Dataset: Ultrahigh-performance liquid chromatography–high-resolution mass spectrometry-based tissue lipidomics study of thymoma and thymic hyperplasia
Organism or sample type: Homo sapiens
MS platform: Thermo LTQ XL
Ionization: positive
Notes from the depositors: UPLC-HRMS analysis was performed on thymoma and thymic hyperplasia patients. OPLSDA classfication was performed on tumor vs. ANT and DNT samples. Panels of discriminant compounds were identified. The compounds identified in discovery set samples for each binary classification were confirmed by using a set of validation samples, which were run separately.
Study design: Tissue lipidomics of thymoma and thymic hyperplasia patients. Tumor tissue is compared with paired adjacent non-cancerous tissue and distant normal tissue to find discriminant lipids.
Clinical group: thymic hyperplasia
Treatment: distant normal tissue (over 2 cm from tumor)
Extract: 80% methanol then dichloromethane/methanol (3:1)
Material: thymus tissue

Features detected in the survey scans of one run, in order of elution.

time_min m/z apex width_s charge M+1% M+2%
13.11 152.947 2.8e3 27 - - -
13.12 158.118 3.6e3 13 - - -
13.12 775.638 3.1e3 30 - - -
13.12 966.053 2.7e3 7 - - -
13.12 876.682 2.6e3 28 - - -
13.14 666.602 1.2e4 16 - - -
13.16 704.557 2.5e3 25 - - -
13.18 384.332 7.7e3 11 - - -
13.18 429.361 4.1e3 7 - - -
13.21 384.339 1.4e4 12 1 32 -
13.21 732.580 7.6e3 18 - - -
13.21 430.398 3.7e3 26 - - -
13.21 141.114 2.6e3 5 - - -
13.23 780.588 8.8e3 20 - - -
13.23 151.096 3.2e3 64 - - -
13.25 429.415 1.5e4 30 1 19 -
13.25 384.363 6.5e3 22 - - -
13.25 966.040 2.7e3 10 - - -
13.28 200.146 5.3e3 17 - - -
13.28 789.630 2.5e3 11 - - -
13.30 160.181 2.9e3 26 - - -
13.34 212.150 3.7e3 16 - - -
13.35 623.643 5.7e3 15 1 39 -
13.35 429.355 3.8e3 7 - - -
13.35 174.055 3.1e3 61 - - -
13.37 578.586 4.6e4 14 1 25 5
13.37 198.278 7.6e3 32 - - -
13.37 788.628 3.5e3 7 - - -
13.39 384.376 3.3e3 12 - - -
13.39 612.563 3.0e3 10 - - -
13.41 464.372 2.7e3 43 - - -
13.43 429.390 9.5e3 11 - - -
13.43 270.207 3.1e3 80 - - -
13.44 846.224 2.6e3 15 - - -
13.46 429.394 1.1e4 6 - - -
13.46 121.124 2.6e3 13 - - -
13.48 181.101 3.0e3 64 - - -
13.50 966.022 2.6e3 15 - - -
13.52 429.422 8.5e3 3 - - -
13.52 272.222 4.4e3 34 - - -
13.52 430.419 3.0e3 14 - - -
13.52 323.175 2.5e3 30 - - -
13.53 429.350 3.0e3 9 - - -
13.53 664.586 2.6e3 18 - - -
13.59 788.627 3.8e3 5 - - -
13.59 118.122 3.7e3 44 - - -
13.60 430.421 3.5e3 18 - - -
13.60 613.559 3.2e3 33 - - -
13.62 139.050 4.0e3 10 - - -
13.62 104.115 2.6e3 19 - - -
13.68 966.008 3.4e3 7 - - -
13.69 643.526 2.5e3 17 - - -
13.71 384.382 2.6e3 39 - - -
13.75 166.086 3.6e3 11 - - -
13.76 384.310 2.6e3 9 - - -
13.78 429.416 1.7e4 13 - - -
13.78 384.364 7.6e3 12 - - -
13.78 338.329 6.8e3 20 - - -
13.78 430.399 3.9e3 6 - - -
13.78 813.661 3.9e3 33 - - -
13.78 426.321 3.3e3 23 - - -
13.78 333.334 2.9e3 127 - - -
13.80 384.338 1.2e4 12 - - -
13.80 200.142 5.5e3 6 - - -
13.80 284.331 3.9e3 101 - - -
13.82 782.604 3.1e3 28 - - -
13.82 152.947 2.7e3 36 - - -
13.83 756.588 1.4e4 20 1 49 -
13.83 429.362 2.7e3 16 - - -
13.85 338.322 5.1e3 53 - - -
13.85 813.720 3.0e3 16 - - -
13.87 200.147 3.9e3 6 - - -
13.89 594.581 2.6e4 11 1 34 -
13.89 300.202 3.3e3 44 - - -
13.89 835.664 3.2e3 28 - - -
13.89 639.638 3.1e3 10 1 58 -
13.90 384.305 3.0e3 17 - - -
13.92 384.335 1.5e4 14 - - -
13.92 429.336 4.9e3 17 - - -
13.92 732.590 2.8e3 16 - - -
13.92 436.349 2.7e3 5 - - -
13.94 579.588 5.5e3 16 - - -
13.94 628.599 3.8e3 26 1 58 -
13.94 384.309 3.3e3 23 - - -
13.94 576.568 3.1e3 7 - - -
13.95 198.274 9.5e3 14 - - -
13.95 790.630 9.0e3 15 1 50 -
13.95 809.648 5.5e3 24 - - -
13.95 946.719 4.5e3 7 - - -
13.97 384.321 6.7e3 13 - - -
13.97 857.630 5.9e3 13 1 46 -
13.97 424.301 2.8e3 8 - - -
13.97 668.594 2.8e3 14 - - -
13.99 384.356 2.2e4 14 1 28 -
13.99 691.669 9.2e3 11 1 68 -
13.99 816.645 9.1e3 22 1 49 -
13.99 200.143 7.6e3 12 - - -
13.99 429.367 5.4e3 11 - - -
13.99 800.566 4.6e3 68 - - -
13.99 429.441 3.2e3 20 - - -
14.00 384.338 2.0e4 5 1 34 -
14.00 429.415 1.9e4 27 1 24 -
14.00 767.685 1.9e4 28 1 46 -
14.00 429.393 1.3e4 45 1 29 -
14.00 787.737 3.1e3 6 - - -
14.00 455.419 2.8e3 33 - - -
14.00 105.069 2.7e3 8 - - -
14.02 198.276 1.0e4 6 - - -
14.02 200.141 6.7e3 5 - - -
14.02 401.373 5.7e3 54 - - -
14.02 429.336 5.3e3 13 - - -
14.02 408.335 4.2e3 20 - - -
14.02 107.352 3.3e3 160 - - -
14.02 384.395 3.0e3 27 - - -
14.02 573.444 2.8e3 7 - - -
14.04 457.436 3.7e4 322 - - -
14.04 338.326 7.2e3 12 - - -
14.04 429.383 5.7e3 33 - - -
14.04 839.697 5.1e3 16 - - -
14.04 384.313 5.0e3 12 - - -
14.04 384.379 4.9e3 14 - - -
14.04 429.366 4.7e3 6 - - -
14.04 384.382 4.3e3 36 - - -
14.04 429.445 4.0e3 34 - - -
14.04 284.295 3.8e3 12 - - -
14.04 603.587 3.3e3 8 - - -
14.04 429.449 3.0e3 14 - - -
14.04 352.321 2.8e3 61 - - -
14.04 218.061 2.5e3 90 - - -
14.05 665.653 1.1e4 10 1 41 -
14.05 338.317 4.9e3 33 - - -
14.05 788.629 4.5e3 17 - - -
14.05 787.622 3.4e3 14 - - -
14.05 383.336 3.1e3 11 - - -
14.05 764.572 2.5e3 6 - - -
14.07 331.340 4.5e3 59 - - -
14.07 602.584 3.9e3 10 - - -
14.07 357.319 2.9e3 20 - - -
14.07 431.418 2.6e3 30 - - -
14.07 721.679 2.5e3 13 - - -
14.09 816.692 5.2e3 15 - - -
14.09 642.578 3.5e3 11 - - -
14.09 883.646 2.6e3 37 - - -
14.09 922.286 2.6e3 13 - - -
14.10 415.388 7.2e3 67 - - -
14.10 368.425 6.9e3 37 - - -
14.10 429.372 6.7e3 16 - - -
14.10 664.586 2.9e3 10 - - -
14.10 186.149 2.8e3 20 - - -
14.10 128.070 2.7e3 7 - - -
14.12 384.370 7.7e3 10 - - -
14.12 429.378 6.4e3 21 - - -
14.12 429.430 5.6e3 20 - - -
14.12 102.132 4.2e3 8 - - -
14.12 472.446 2.9e3 35 - - -
14.14 769.691 2.8e3 24 - - -
14.15 198.278 1.1e4 8 - - -
14.15 966.000 3.9e3 22 - - -
14.15 393.290 3.4e3 21 - - -
14.15 296.259 2.9e3 9 - - -
14.17 384.333 1.8e4 21 - - -
14.17 676.678 5.8e3 31 - - -
14.17 516.424 4.3e3 23 - - -
14.17 369.428 3.1e3 15 - - -
14.17 209.097 3.1e3 14 - - -
14.19 896.711 2.8e4 8 1 61 19
14.19 924.742 2.5e4 8 1 73 22
14.19 891.883 9.1e3 9 1 61 -
14.19 788.693 5.1e3 10 - - -
14.19 384.934 4.7e3 85 - - -
14.19 384.400 4.1e3 20 - - -
14.19 184.073 3.5e3 19 - - -
14.19 178.159 3.2e3 43 - - -
14.19 686.555 2.6e3 12 - - -
14.19 526.396 2.5e3 10 - - -
14.20 200.143 6.9e3 14 - - -
14.20 428.393 3.4e3 19 - - -
14.20 845.878 3.4e3 14 - - -
14.20 174.055 3.2e3 23 - - -
14.20 901.666 3.0e3 7 - - -
14.20 298.347 2.6e3 13 - - -
14.22 384.358 2.1e4 40 - - -
14.22 137.045 9.1e3 7 - - -
14.22 121.124 5.3e3 7 - - -
14.22 698.254 3.2e3 89 - - -
14.24 810.679 9.2e3 7 - - -
14.24 221.061 7.8e3 12 - - -
14.24 429.348 5.1e3 23 - - -
14.24 384.383 3.0e3 7 - - -
14.24 699.256 2.7e3 18 - - -
14.26 675.675 1.4e4 31 - - -
14.26 200.148 5.4e3 9 - - -
14.26 429.371 5.1e3 10 - - -
14.26 429.434 5.1e3 49 - - -
14.26 152.071 4.4e3 12 - - -
14.26 146.081 3.9e3 16 - - -
14.26 488.393 3.8e3 44 - - -
14.27 680.580 7.9e3 9 1 53 -
14.27 774.600 7.0e3 11 1 41 -
14.27 428.338 4.8e3 12 - - -
